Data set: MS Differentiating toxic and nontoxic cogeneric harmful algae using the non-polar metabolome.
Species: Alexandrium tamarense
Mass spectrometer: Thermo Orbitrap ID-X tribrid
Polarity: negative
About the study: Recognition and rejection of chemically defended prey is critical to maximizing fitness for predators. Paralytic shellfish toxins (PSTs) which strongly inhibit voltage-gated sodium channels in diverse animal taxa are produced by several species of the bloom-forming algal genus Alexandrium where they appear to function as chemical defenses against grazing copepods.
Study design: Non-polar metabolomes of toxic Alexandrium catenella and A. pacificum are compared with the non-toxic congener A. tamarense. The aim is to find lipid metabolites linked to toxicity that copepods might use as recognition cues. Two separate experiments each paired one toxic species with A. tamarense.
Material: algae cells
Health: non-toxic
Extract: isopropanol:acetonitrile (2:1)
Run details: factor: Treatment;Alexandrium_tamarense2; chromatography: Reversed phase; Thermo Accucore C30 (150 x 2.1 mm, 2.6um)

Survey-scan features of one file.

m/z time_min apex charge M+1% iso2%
1056.773 6.84 2.4e5 1 77 -
991.746 6.84 2.4e5 1 78 -
711.559 6.84 2.1e5 1 57 -
957.683 6.84 2.0e5 1 55 -
509.495 6.84 1.6e5 1 46 -
997.735 6.84 1.5e5 - - -
641.536 6.84 1.4e5 1 60 -
1292.067 6.84 1.3e5 1 84 -
293.176 6.85 4.5e5 1 23 -
231.932 6.85 2.5e5 - - -
805.657 6.85 1.5e5 - - -
1349.826 6.85 1.5e5 1 98 -
999.750 6.85 1.3e5 1 62 -
1107.748 6.85 1.3e5 - - -
1171.732 6.86 6.0e5 1 67 26
1027.725 6.86 5.0e5 1 84 -
1183.768 6.86 4.9e5 1 85 38
607.578 6.86 4.2e5 1 41 -
1007.697 6.86 2.6e5 1 57 -
1106.743 6.86 2.5e5 1 91 -
1196.842 6.86 1.9e5 1 98 -
1617.405 6.86 1.5e5 1 157 -
775.755 6.86 1.2e5 1 52 -
1335.878 6.87 3.2e5 1 95 -
926.723 6.87 2.6e5 1 67 -
1177.793 6.87 2.4e5 1 91 -
1057.713 6.87 2.3e5 1 75 32
955.665 6.87 2.1e5 1 50 29
747.724 6.87 1.9e5 1 57 -
973.736 6.87 1.7e5 1 51 -
1053.741 6.87 1.7e5 1 76 -
917.652 6.87 1.5e5 1 65 -
1222.858 6.88 5.8e5 1 77 31
879.709 6.89 6.2e5 1 59 18
905.725 6.89 5.5e5 1 58 18
1127.778 6.89 4.6e5 1 101 -
1083.735 6.89 1.4e5 - - -
1077.762 6.90 3.8e5 1 84 32
1106.789 6.90 2.2e5 1 100 32
1071.701 6.90 1.9e5 1 57 -
1029.730 6.91 2.0e5 1 78 -
806.697 6.91 1.2e5 - - -
1210.858 6.92 3.3e5 1 69 29
952.738 6.92 1.4e5 1 81 -
1012.761 6.92 1.2e5 1 70 -
728.641 6.93 1.7e5 1 47 -
1417.933 6.93 1.4e5 1 81 59
170.833 6.93 1.3e5 - - -
158.975 6.93 7.8e5 - - -
869.559 6.93 4.6e5 1 48 -
1031.744 6.93 2.8e5 1 65 25
859.751 6.93 2.1e5 - - -
697.579 6.93 1.7e5 1 28 -
959.699 6.93 1.6e5 1 56 -
1236.873 6.94 6.2e5 1 78 43
1222.909 6.94 2.5e5 1 77 41
1073.836 6.94 1.4e5 1 55 -
885.767 6.95 1.8e5 1 66 -
1052.791 6.96 1.5e5 - - -
1054.806 6.96 1.3e5 1 90 -
953.710 6.97 1.8e5 1 50 -
248.961 6.97 1.6e5 - - -
985.714 6.97 1.6e5 1 73 -
952.708 6.98 1.4e5 - - -
956.741 6.98 1.4e5 1 43 -
1262.940 6.99 1.8e5 1 70 40
1003.746 6.99 1.4e5 1 68 -
1040.791 7.01 6.2e5 1 58 26
1537.901 7.01 4.8e5 1 88 49
889.714 7.01 1.9e5 1 57 -
1014.775 7.01 1.5e5 1 66 -
1766.444 7.01 1.4e5 1 95 97
1036.783 7.01 1.4e5 1 66 -
768.446 7.01 1.4e5 2 114 -
752.641 7.01 1.3e5 - - -
993.717 7.01 1.3e5 1 60 -
944.736 7.02 4.3e5 1 76 29
993.762 7.02 3.6e5 1 63 24
1377.857 7.02 1.5e5 1 100 60
1121.750 7.03 4.5e5 1 73 25
665.620 7.03 3.3e5 1 31 -
967.746 7.03 2.4e5 1 50 -
1095.841 7.03 2.0e5 1 27 -
1185.784 7.04 3.8e5 1 73 34
748.403 7.04 1.9e5 1 46 -
945.683 7.05 4.0e5 1 68 18
975.751 7.05 3.1e5 1 61 -
949.736 7.05 2.1e5 1 61 -
1147.765 7.05 2.0e5 1 77 -
1379.896 7.05 1.9e5 1 82 47
831.709 7.05 1.8e5 1 43 -
924.731 7.05 1.7e5 1 66 -
1028.791 7.06 4.3e5 1 56 24
1105.793 7.06 2.2e5 1 68 -
1231.840 7.06 2.1e5 1 100 34
1131.776 7.06 1.5e5 1 65 -
1341.880 7.07 1.5e5 1 85 40
1273.812 7.07 1.4e5 1 99 38
1034.753 7.08 1.2e5 - - -
1111.768 7.09 2.7e5 1 86 33
